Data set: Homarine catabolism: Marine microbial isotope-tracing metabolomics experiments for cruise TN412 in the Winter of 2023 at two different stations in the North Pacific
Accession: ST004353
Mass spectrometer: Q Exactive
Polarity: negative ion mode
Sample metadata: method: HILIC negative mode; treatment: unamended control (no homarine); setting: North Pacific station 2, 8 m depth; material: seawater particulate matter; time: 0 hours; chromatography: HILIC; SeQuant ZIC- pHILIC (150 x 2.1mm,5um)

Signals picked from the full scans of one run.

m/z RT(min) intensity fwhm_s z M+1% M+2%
185.046 22.93 6.5e4 43 - - -
144.019 22.93 4.6e4 6 - - -
110.037 22.93 4.1e4 10 - - -
214.081 23.01 8.9e4 8 - - -
272.924 23.01 4.4e4 11 - - -
228.927 23.01 3.9e4 8 - - -
131.035 23.03 3.6e5 19 - - -
117.020 23.03 8.1e4 9 - - -
117.091 23.03 4.7e4 12 - - -
157.011 23.03 4.6e4 26 - - -
243.100 23.03 4.0e4 6 - - -
244.084 23.03 4.0e4 24 - - -
117.928 23.06 4.6e4 25 - - -
178.073 23.06 4.3e4 10 - - -
189.041 23.06 4.2e4 13 - - -
117.045 23.09 6.5e4 9 - - -
66.017 23.09 4.4e4 10 - - -
61.027 23.10 6.4e4 20 - - -
135.982 23.10 4.0e4 46 - - -
97.040 23.12 3.6e5 4 - - -
100.039 23.12 1.3e5 21 - - -
192.077 23.12 4.7e4 44 - - -
166.025 23.12 4.1e4 6 - - -
139.062 23.12 3.9e4 9 - - -
61.001 23.14 1.9e5 7 - - -
117.019 23.14 6.7e4 6 - - -
187.930 23.15 4.0e4 8 - - -
256.947 23.15 3.8e4 10 - - -
61.017 23.17 2.3e5 5 - - -
264.412 23.17 4.2e4 10 - - -
149.962 23.18 8.8e4 56 - - -
125.071 23.21 4.5e4 56 - - -
96.044 23.21 4.2e4 7 - - -
347.882 23.21 4.0e4 9 - - -
219.088 23.21 3.9e4 13 - - -
319.886 23.23 4.2e4 14 - - -
89.013 23.26 1.5e5 6 - - -
166.952 23.26 5.0e4 26 - - -
135.038 23.26 4.6e4 9 - - -
249.977 23.26 4.2e4 6 - - -
179.941 23.27 4.4e4 7 - - -
108.044 23.29 5.3e4 16 - - -
96.969 23.31 1.4e5 88 - - -
212.018 23.31 3.9e4 89 - - -
61.017 23.32 4.0e5 5 - - -
100.984 23.32 1.3e5 16 - - -
255.233 23.32 4.4e4 26 - - -
99.008 23.32 4.0e4 26 - - -
133.984 23.34 2.3e5 131 - - -
117.091 23.34 5.2e4 40 - - -
176.082 23.34 4.4e4 24 - - -
134.981 23.35 2.8e5 132 - - -
191.975 23.35 1.2e5 279 - - -
66.017 23.35 4.1e4 13 - - -
140.046 23.37 2.4e5 25 - - -
150.959 23.37 9.4e4 96 - - -
99.019 23.38 3.6e5 33 - - -
138.030 23.38 1.9e5 22 - - -
101.034 23.38 1.2e5 32 - - -
68.024 23.38 5.9e4 8 - - -
93.019 23.38 5.9e4 30 - - -
95.060 23.38 5.3e4 24 - - -
195.052 23.38 3.9e4 12 - - -
61.001 23.40 2.6e5 7 - - -
94.963 23.40 9.6e4 45 - - -
164.939 23.40 7.4e4 65 - - -
144.019 23.40 5.5e4 6 - - -
326.875 23.40 5.0e4 12 - - -
83.993 23.40 4.8e4 13 - - -
158.071 23.40 3.8e4 13 - - -
214.081 23.41 1.3e5 70 - - -
155.035 23.41 4.1e4 44 - - -
114.019 23.43 1.8e5 37 - - -
117.019 23.43 8.4e4 10 - - -
124.039 23.43 5.9e4 21 - - -
162.078 23.43 5.6e4 30 - - -
228.070 23.43 4.3e4 9 - - -
89.013 23.46 2.0e5 18 - - -
61.004 23.46 5.3e4 16 - - -
204.089 23.46 5.0e4 33 - - -
156.056 23.46 4.6e4 24 - - -
261.913 23.46 4.3e4 6 - - -
203.093 23.46 4.3e4 7 - - -
244.084 23.46 3.9e4 31 - - -
140.046 23.47 2.4e5 16 - - -
80.000 23.47 4.4e4 7 - - -
61.036 23.49 6.6e4 17 - - -
92.026 23.49 4.6e4 6 - - -
61.027 23.54 7.2e4 53 - - -
96.027 23.54 5.0e4 10 - - -
138.913 23.54 4.8e4 20 - - -
176.065 23.54 4.4e4 33 - - -
248.966 23.55 5.1e4 35 - - -
137.035 23.57 3.6e5 29 - - -
61.017 23.57 2.2e5 15 - - -
91.021 23.58 1.8e5 153 - - -
263.912 23.60 6.3e4 6 - - -
215.009 23.60 4.7e4 83 - - -
187.930 23.64 5.5e4 14 - - -
148.062 23.64 4.2e4 23 - - -
